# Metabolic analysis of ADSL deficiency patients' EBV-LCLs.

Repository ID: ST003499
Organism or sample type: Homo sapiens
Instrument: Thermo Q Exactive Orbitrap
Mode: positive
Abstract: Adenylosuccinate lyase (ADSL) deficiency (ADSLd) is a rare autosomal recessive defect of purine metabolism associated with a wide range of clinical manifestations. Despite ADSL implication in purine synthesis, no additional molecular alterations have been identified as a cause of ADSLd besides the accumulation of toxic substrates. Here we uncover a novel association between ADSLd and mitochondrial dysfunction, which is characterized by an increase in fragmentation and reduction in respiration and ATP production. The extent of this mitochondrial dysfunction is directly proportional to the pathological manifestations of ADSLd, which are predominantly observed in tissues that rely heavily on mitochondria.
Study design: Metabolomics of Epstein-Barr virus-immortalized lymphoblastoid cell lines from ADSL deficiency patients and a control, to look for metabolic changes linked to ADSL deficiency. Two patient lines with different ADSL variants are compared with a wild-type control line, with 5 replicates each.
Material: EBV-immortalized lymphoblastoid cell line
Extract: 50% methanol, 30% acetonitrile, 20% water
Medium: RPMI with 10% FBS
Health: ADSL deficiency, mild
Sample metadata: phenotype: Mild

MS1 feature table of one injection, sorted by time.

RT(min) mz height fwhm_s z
2.62 128.107 2.8e5 15 -
2.62 199.108 1.9e5 10 -
2.62 169.061 1.4e5 10 -
2.62 211.144 1.2e5 35 -
2.62 124.039 1.0e5 11 -
2.62 111.080 9.7e4 10 -
2.65 126.066 5.7e5 8 -
2.65 196.095 2.8e5 13 -
2.65 250.093 2.1e5 5 -
2.65 340.357 1.1e5 6 -
2.69 162.984 9.7e4 30 -
2.69 118.082 8.3e4 5 -
2.71 176.092 3.3e5 13 -
2.71 128.071 3.0e5 57 -
2.71 134.060 2.8e5 9 -
2.71 153.074 1.2e5 8 -
2.71 529.356 9.0e4 8 -
2.73 188.958 9.4e4 60 -
2.73 483.409 9.2e4 10 -
2.73 199.180 8.6e4 33 -
2.73 252.109 8.3e4 9 -
2.73 261.160 7.5e4 49 -
2.75 103.087 1.0e5 52 -
2.77 332.331 3.8e5 18 1
2.77 430.389 1.4e5 18 -
2.77 146.165 1.2e5 29 -
2.77 266.139 1.1e5 14 -
2.77 611.184 7.1e4 21 -
2.79 244.154 3.4e5 11 -
2.79 186.124 1.4e5 39 -
2.79 187.999 8.7e4 42 -
2.79 89.060 8.1e4 20 -
2.81 113.071 2.2e5 11 -
2.81 137.046 1.5e5 8 -
2.81 546.488 9.3e4 21 -
2.83 453.187 8.3e4 19 -
2.86 164.092 6.2e5 10 -
2.86 402.358 1.8e5 27 -
2.86 72.081 9.6e4 21 -
2.86 212.128 8.4e4 8 -
2.86 220.109 8.0e4 14 -
2.88 360.047 1.0e5 70 -
2.88 236.149 7.5e4 20 -
2.90 90.055 1.8e5 28 -
2.90 284.331 1.7e5 19 -
2.90 173.081 1.4e5 16 -
2.90 89.107 9.8e4 29 -
2.90 283.103 9.3e4 15 -
2.90 129.139 7.9e4 19 -
2.92 132.066 5.3e5 30 -
2.92 99.055 3.5e5 302 -
2.92 180.066 3.1e5 23 -
2.92 102.128 2.8e5 279 -
2.92 275.103 1.5e5 50 -
2.92 245.113 1.3e5 11 -
2.92 229.118 1.0e5 14 -
2.92 229.141 1.0e5 20 -
2.92 189.110 1.0e5 23 -
2.92 215.094 8.7e4 45 -
2.92 85.027 7.2e4 8 -
2.94 304.300 8.9e5 31 1
2.94 233.152 1.5e5 11 -
2.94 222.122 1.5e5 25 -
2.94 88.112 1.4e5 50 -
2.94 370.368 1.4e5 24 -
2.94 392.287 8.4e4 20 -
2.94 149.100 7.8e4 27 -
2.96 151.061 7.8e4 9 -
2.96 215.023 7.5e4 11 -
2.98 134.027 1.2e5 21 -
2.98 372.383 8.8e4 20 -
2.98 232.138 7.9e4 6 -
3.00 196.097 1.2e5 35 -
3.00 162.055 8.6e4 6 -
3.00 220.129 8.4e4 10 -
3.02 245.095 3.1e5 23 -
3.02 176.038 1.6e5 26 -
3.02 342.336 1.4e5 33 -
3.02 537.166 9.8e4 45 -
3.02 177.055 9.6e4 108 -
3.04 432.068 8.3e4 10 -
3.07 168.946 3.4e5 62 -
3.07 416.212 1.0e5 25 -
3.07 187.058 9.9e4 10 -
3.07 243.134 7.1e4 11 -
3.09 256.300 1.4e5 30 -
3.09 115.123 1.2e5 58 -
3.09 158.096 8.9e4 42 -
3.09 309.204 8.8e4 62 -
3.09 355.368 8.6e4 28 -
3.09 130.123 7.5e4 26 -
3.11 174.076 2.0e5 24 -
3.13 137.046 1.0e5 9 -
3.13 125.060 9.7e4 30 -
3.13 178.107 9.4e4 23 -
3.13 538.163 8.1e4 9 -
3.13 237.196 7.2e4 68 -
3.15 251.077 1.9e5 10 -
3.15 218.110 8.1e4 38 -
3.17 98.984 2.7e5 24 -
3.17 434.312 2.2e5 13 -
3.17 139.050 1.5e5 18 -
3.17 274.910 1.4e5 59 -
3.17 406.203 1.3e5 41 -
3.17 238.074 1.1e5 23 -
3.17 273.059 7.8e4 5 -
3.17 269.101 7.2e4 11 -
3.19 479.192 1.2e5 9 -
3.19 229.141 9.7e4 19 -
3.21 315.158 1.4e5 49 -
3.21 223.169 7.2e4 15 -
3.23 162.076 3.3e5 24 -
3.23 144.927 1.9e5 60 -
3.23 239.089 1.1e5 59 -
3.23 235.154 1.1e5 102 -
3.23 264.159 9.4e4 67 -
3.25 215.125 2.3e5 25 -
3.25 258.108 2.0e5 13 -
3.25 336.311 1.2e5 21 -
3.25 197.128 1.0e5 16 -
3.25 105.110 8.0e4 17 -
3.25 131.118 7.3e4 23 -
3.25 206.102 7.2e4 45 -
3.25 124.076 7.1e4 15 -
3.28 146.081 5.2e5 38 -
3.28 112.051 2.9e5 14 -
3.28 98.984 2.9e5 25 -
3.28 139.050 1.4e5 6 -
3.28 296.918 1.2e5 43 -
3.28 162.112 9.7e4 41 -
3.28 159.076 9.4e4 47 -
3.28 280.090 9.0e4 9 -
3.28 182.079 7.5e4 14 -
3.30 141.066 8.0e5 26 -
3.30 139.018 3.9e5 63 -
3.30 114.055 3.8e5 16 -
3.30 156.065 3.3e5 24 -
3.30 120.066 1.2e5 28 -
3.30 190.957 8.2e4 60 -
3.32 127.050 1.7e5 72 -
3.32 256.059 1.4e5 57 -
3.32 270.315 1.2e5 38 -
3.32 105.954 8.7e4 79 -
3.34 258.170 3.0e5 12 -
3.34 318.900 8.8e4 49 -
3.34 314.180 7.6e4 38 -
3.34 179.107 7.3e4 28 -
3.36 353.116 1.6e5 30 -
3.36 96.044 1.4e5 14 -
3.36 126.066 7.8e4 39 -
3.38 296.051 1.4e5 57 -
3.38 226.068 1.2e5 29 -
3.38 358.050 1.1e5 50 -
3.38 362.023 8.9e4 26 -
3.38 260.149 8.0e4 35 -
3.40 338.161 7.5e4 49 -
3.40 184.133 7.2e4 16 -
3.42 212.087 1.3e5 48 -
3.42 223.169 8.7e4 5 -
3.44 141.113 9.2e5 28 -
3.44 114.055 3.7e5 16 -
3.44 100.112 3.6e5 257 -
3.44 146.118 2.3e5 15 -
3.44 114.060 1.7e5 9 -
3.44 229.272 1.5e5 40 -
3.44 219.136 1.1e5 16 -
3.44 169.133 9.7e4 94 -
3.44 570.457 7.7e4 49 -
3.44 212.033 7.7e4 49 -
3.46 177.075 3.5e5 13 -
3.46 114.061 3.3e5 10 -
3.46 152.022 2.2e5 13 -
3.46 114.072 1.8e5 13 -
3.46 114.033 1.4e5 11 -
3.46 372.186 1.1e5 35 -
3.46 179.128 1.1e5 33 -
3.46 165.102 9.3e4 41 -
3.46 100.039 8.1e4 16 -
3.46 181.122 8.0e4 39 -
3.46 520.332 7.1e4 39 -
3.48 115.063 5.6e5 13 -
3.48 249.107 2.5e5 9 -
3.48 352.198 1.7e5 10 -
3.48 123.040 9.8e4 48 -
3.48 208.119 7.1e4 18 -
3.50 325.154 4.3e5 13 -
3.50 218.150 2.8e5 14 -
3.50 115.087 2.4e5 11 -
3.50 440.066 9.1e4 10 -
3.50 218.225 7.2e4 10 -
3.53 218.147 2.6e5 11 -
3.53 137.068 1.0e5 8 -
3.53 218.124 8.6e4 14 -
3.53 146.027 8.2e4 63 -
3.55 114.063 2.6e5 11 -
3.55 279.131 1.4e5 8 -
3.55 235.128 1.4e5 9 -
3.55 200.164 7.2e4 8 -
3.57 241.155 9.1e5 223 1
3.57 158.118 4.8e5 18 -
